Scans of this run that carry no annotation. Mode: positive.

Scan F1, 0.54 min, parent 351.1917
205.940 0.018; 235.098 0.056; 290.175 0.125; 291.116 0.042; 333.172 0.145; 334.214 0.089; 351.194 1.000

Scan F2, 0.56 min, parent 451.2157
175.011 0.364; 275.085 0.638; 331.131 1.000; 347.085 0.102; 376.264 0.640; 377.089 0.320; 387.206 0.974; 395.110 0.874;
433.146 0.686; 451.213 0.759

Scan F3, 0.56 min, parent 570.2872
116.968 0.167; 195.036 1.000; 570.288 0.669

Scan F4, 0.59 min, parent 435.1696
117.011 0.106; 135.022 0.064; 147.021 0.097; 159.021 0.075; 165.030 0.124; 183.044 0.220; 229.004 0.548; 376.264 0.604;
379.106 0.079; 435.168 1.000

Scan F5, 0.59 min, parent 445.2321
59.064 0.352; 195.031 0.091; 251.105 0.155; 271.207 0.350; 347.026 0.244; 377.265 0.127; 404.074 0.131; 445.238 1.000

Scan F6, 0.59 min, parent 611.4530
219.174 0.307; 376.259 0.483; 611.454 1.000

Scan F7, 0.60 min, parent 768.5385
376.260 1.000; 393.287 0.607; 751.513 0.134; 768.539 0.182

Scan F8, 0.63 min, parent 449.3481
195.034 0.112; 195.047 0.038; 302.187 0.187; 337.020 0.148; 337.051 0.049; 376.255 0.565; 389.124 0.371; 393.086 0.319;
431.252 0.334; 449.345 1.000

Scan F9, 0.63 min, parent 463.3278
88.077 0.103; 116.965 0.048; 195.035 0.384; 302.179 0.115; 351.036 0.082; 376.260 1.000; 403.113 0.088; 407.105 0.200;
445.001 0.139

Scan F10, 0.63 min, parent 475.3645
59.065 0.039; 100.113 0.075; 293.190 0.040; 302.192 0.032; 376.260 0.608; 415.209 0.233; 433.218 0.029; 475.365 1.000

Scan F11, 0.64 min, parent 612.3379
116.968 0.074; 195.035 0.361; 237.082 1.000; 239.075 0.047; 355.076 0.041; 377.270 0.046

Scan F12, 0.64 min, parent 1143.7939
376.259 0.618; 393.286 0.953; 751.516 0.305; 768.544 1.000; 1143.784 0.144

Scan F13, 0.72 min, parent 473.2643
59.064 0.323; 116.969 0.054; 195.036 0.309; 201.042 0.043; 237.095 0.027; 279.092 0.149; 390.971 0.017; 390.985 0.051;
413.014 0.026; 473.266 1.000

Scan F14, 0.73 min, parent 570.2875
116.968 0.152; 195.036 1.000; 570.287 0.807

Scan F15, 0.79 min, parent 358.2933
85.031 0.119; 197.190 0.020; 256.965 0.253; 274.975 0.022; 279.234 0.020; 299.224 0.065; 305.247 0.094; 323.259 0.069;
341.095 0.136; 358.296 1.000

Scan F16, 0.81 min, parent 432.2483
98.986 0.842; 195.038 0.491; 208.953 0.588; 210.950 0.426; 237.084 0.468; 238.086 0.644; 321.920 0.493; 331.130 0.727;
387.193 0.779; 391.165 1.000

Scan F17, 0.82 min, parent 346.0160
115.126 0.094; 154.030 0.065; 214.052 0.064; 256.028 0.056; 258.046 0.056; 284.022 0.245; 286.001 0.162; 302.029 0.318;
328.006 0.079; 346.019 1.000

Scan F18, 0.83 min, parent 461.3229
165.031 0.324; 241.058 0.203; 273.022 0.162; 297.118 0.225; 349.064 0.488; 353.190 0.552; 405.120 1.000; 443.304 0.206;
459.786 0.420; 461.321 0.421

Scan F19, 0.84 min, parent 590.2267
201.043 0.067; 313.116 0.066; 369.187 0.119; 395.072 0.099; 396.081 0.049; 489.103 0.083; 529.994 0.052; 530.887 0.052;
534.163 0.092; 590.226 1.000

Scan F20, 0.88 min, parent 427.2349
59.064 0.189; 59.071 0.567; 195.038 0.229; 232.990 1.000; 427.240 0.677

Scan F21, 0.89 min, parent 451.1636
175.013 0.110; 313.116 0.067; 331.129 0.514; 369.188 0.121; 377.098 0.116; 387.196 0.229; 395.101 0.484; 433.149 0.188;
433.892 0.258; 451.164 1.000

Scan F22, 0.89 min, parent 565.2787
116.969 0.046; 195.035 0.298; 310.995 0.044; 329.008 0.194; 353.047 0.047; 371.054 1.000; 565.279 0.325

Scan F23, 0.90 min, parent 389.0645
116.969 0.379; 134.980 0.043; 195.036 1.000; 371.054 0.167; 389.067 0.063

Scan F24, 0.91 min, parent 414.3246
85.026 0.029; 109.101 0.032; 123.132 0.017; 195.035 0.107; 293.008 0.027; 313.121 0.123; 369.183 0.238; 414.321 1.000

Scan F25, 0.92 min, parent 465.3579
195.037 0.148; 344.025 0.131; 349.095 1.000; 354.204 0.200; 401.334 0.142; 405.157 0.813; 429.348 0.330; 447.335 0.112;
447.351 0.187; 465.352 0.381

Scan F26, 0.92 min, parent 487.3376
195.035 0.028; 232.982 0.197; 293.261 0.069; 342.911 0.074; 427.017 0.534; 487.345 1.000

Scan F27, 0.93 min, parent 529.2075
409.176 0.428; 473.145 1.000; 529.206 0.366

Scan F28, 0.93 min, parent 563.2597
59.065 0.074; 59.070 0.019; 59.080 0.038; 116.967 0.040; 195.037 0.412; 369.037 0.071; 371.052 0.048; 502.955 0.055;
503.223 0.055; 563.267 1.000

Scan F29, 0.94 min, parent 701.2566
116.969 0.063; 195.036 0.646; 451.165 0.119; 645.193 0.112; 701.254 1.000

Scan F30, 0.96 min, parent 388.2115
116.966 0.078; 175.015 0.281; 194.041 0.101; 194.063 0.126; 195.034 0.152; 239.154 0.112; 259.075 0.058; 315.140 0.096;
371.205 1.000; 388.216 0.765

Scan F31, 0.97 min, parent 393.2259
57.073 0.052; 149.024 0.348; 175.019 0.061; 195.037 0.121; 293.196 0.059; 302.201 0.060; 337.025 0.247; 376.262 1.000

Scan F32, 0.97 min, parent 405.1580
175.012 0.072; 195.036 0.199; 293.027 0.094; 293.041 0.055; 349.098 1.000; 405.155 0.202

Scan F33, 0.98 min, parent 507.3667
195.036 0.286; 331.138 0.122; 335.250 0.109; 339.263 0.110; 377.091 0.218; 395.101 0.208; 448.183 0.095; 451.163 0.610;
451.189 0.238; 507.365 1.000

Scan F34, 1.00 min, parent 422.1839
175.015 0.284; 195.035 0.062; 293.036 0.279; 349.096 0.962; 349.131 0.111; 405.153 1.000

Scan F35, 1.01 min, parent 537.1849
116.970 0.234; 195.035 1.000; 481.171 0.138; 537.189 0.204

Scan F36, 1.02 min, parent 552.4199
331.133 0.249; 369.181 0.093; 377.089 0.106; 387.192 0.105; 395.101 0.333; 433.156 0.111; 451.161 1.000; 500.316 0.068;
535.395 0.267; 552.414 0.084

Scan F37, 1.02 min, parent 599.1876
116.971 0.130; 195.037 1.000; 539.049 0.044; 599.185 0.556

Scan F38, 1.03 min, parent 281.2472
67.059 0.217; 84.083 0.122; 127.088 0.299; 134.979 0.462; 195.035 0.740; 203.049 0.755; 239.152 0.820; 263.040 0.860;
263.240 0.430; 281.245 1.000

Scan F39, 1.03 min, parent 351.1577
193.064 0.352; 203.084 0.059; 231.076 0.158; 233.059 0.117; 249.083 0.088; 259.078 0.112; 277.088 1.000; 293.036 0.048;
295.098 0.107; 351.162 0.221

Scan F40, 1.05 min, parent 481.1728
112.999 0.027; 195.044 0.241; 313.124 0.030; 369.049 0.032; 425.112 0.546; 445.328 0.035; 481.179 1.000

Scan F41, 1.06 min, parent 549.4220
59.062 0.362; 195.037 0.473; 289.217 0.096; 355.217 0.391; 489.296 1.000; 531.337 0.130; 531.365 0.261

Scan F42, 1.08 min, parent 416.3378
85.032 0.108; 145.047 0.015; 155.065 0.031; 175.015 0.016; 304.095 0.022; 315.135 0.066; 375.003 0.192; 399.190 0.037;
399.282 0.049; 416.337 1.000

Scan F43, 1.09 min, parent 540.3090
104.111 0.106; 146.986 0.054; 346.297 0.028; 481.231 0.652; 540.312 1.000

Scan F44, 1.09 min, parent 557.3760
259.066 0.010; 279.103 0.041; 335.221 0.022; 363.241 0.035; 497.116 0.023; 497.204 0.041; 557.376 1.000

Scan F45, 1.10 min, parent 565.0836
116.967 0.057; 195.035 0.316; 310.997 0.071; 329.008 0.142; 353.047 0.050; 371.054 1.000; 565.085 0.090

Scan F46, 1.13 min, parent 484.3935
184.072 0.269; 205.217 0.182; 259.201 0.196; 395.327 0.333; 403.342 0.316; 403.363 0.638; 413.346 0.940; 431.351 0.971;
449.361 0.733; 467.371 1.000

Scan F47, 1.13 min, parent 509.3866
195.038 0.116; 375.316 0.096; 438.349 0.078; 448.999 0.105; 449.135 0.132; 455.351 0.080; 473.358 0.081; 473.402 0.054;
491.367 0.147; 509.390 1.000

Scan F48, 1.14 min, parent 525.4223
59.062 0.184; 59.072 0.367; 195.037 1.000

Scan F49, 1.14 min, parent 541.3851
221.060 0.044; 347.253 0.055; 423.214 0.040; 481.169 0.143; 482.230 0.229; 482.254 0.150; 541.383 1.000

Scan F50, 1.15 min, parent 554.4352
157.117 0.180; 195.039 0.201; 279.233 0.240; 391.295 0.498; 392.176 0.214; 481.176 0.500; 501.393 0.483; 519.412 0.533;
537.419 1.000; 554.434 0.706

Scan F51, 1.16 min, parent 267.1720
57.079 0.045; 80.974 0.105; 98.986 1.000; 155.048 0.238; 211.108 0.257; 267.169 0.262

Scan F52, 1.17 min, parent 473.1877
116.969 0.156; 152.988 0.052; 195.036 1.000; 237.080 0.061; 279.095 0.126; 473.191 0.051

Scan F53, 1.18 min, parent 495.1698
104.106 0.139; 184.072 1.000; 185.084 0.092; 217.017 0.836; 288.939 0.173; 301.145 0.589; 312.255 0.120; 477.322 0.111

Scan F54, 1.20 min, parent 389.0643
116.968 0.455; 134.978 0.063; 195.036 1.000; 371.053 0.147; 389.066 0.060

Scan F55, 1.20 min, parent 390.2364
116.968 0.392; 117.971 0.186; 134.977 0.049; 195.036 1.000; 196.040 0.809; 330.016 0.050; 372.057 0.446; 390.241 0.145

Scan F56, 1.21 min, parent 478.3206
155.075 0.008; 195.033 0.039; 197.104 0.009; 297.125 0.091; 329.205 0.023; 418.186 0.051; 434.253 0.078; 450.204 0.176;
460.186 0.138; 478.322 1.000

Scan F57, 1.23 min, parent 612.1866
223.053 0.149; 271.205 0.129; 279.117 0.154; 335.175 0.130; 483.027 0.094; 500.194 0.032; 539.099 0.446; 595.164 0.629;
595.189 0.134; 612.189 1.000

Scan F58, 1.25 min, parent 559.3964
86.099 0.026; 162.955 0.017; 320.199 0.045; 320.223 0.021; 453.216 0.025; 500.223 0.180; 500.245 0.132; 541.382 0.028;
542.208 0.055; 559.396 1.000

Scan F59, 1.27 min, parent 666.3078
104.110 0.063; 315.133 0.042; 367.194 0.091; 367.218 0.027; 503.181 0.057; 550.264 0.117; 563.140 0.034; 606.257 0.043;
606.284 0.298; 666.309 1.000

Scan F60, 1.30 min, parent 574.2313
135.019 0.018; 176.012 0.151; 184.072 0.023; 204.043 0.170; 274.077 0.034; 304.097 0.018; 323.180 0.037; 368.064 0.133;
368.077 0.087; 574.234 1.000

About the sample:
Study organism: Homo sapiens/Rattus norvegicus
Study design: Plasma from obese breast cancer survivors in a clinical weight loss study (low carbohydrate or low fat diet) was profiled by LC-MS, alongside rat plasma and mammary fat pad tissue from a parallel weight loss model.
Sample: method: QTOF positive mode
Project: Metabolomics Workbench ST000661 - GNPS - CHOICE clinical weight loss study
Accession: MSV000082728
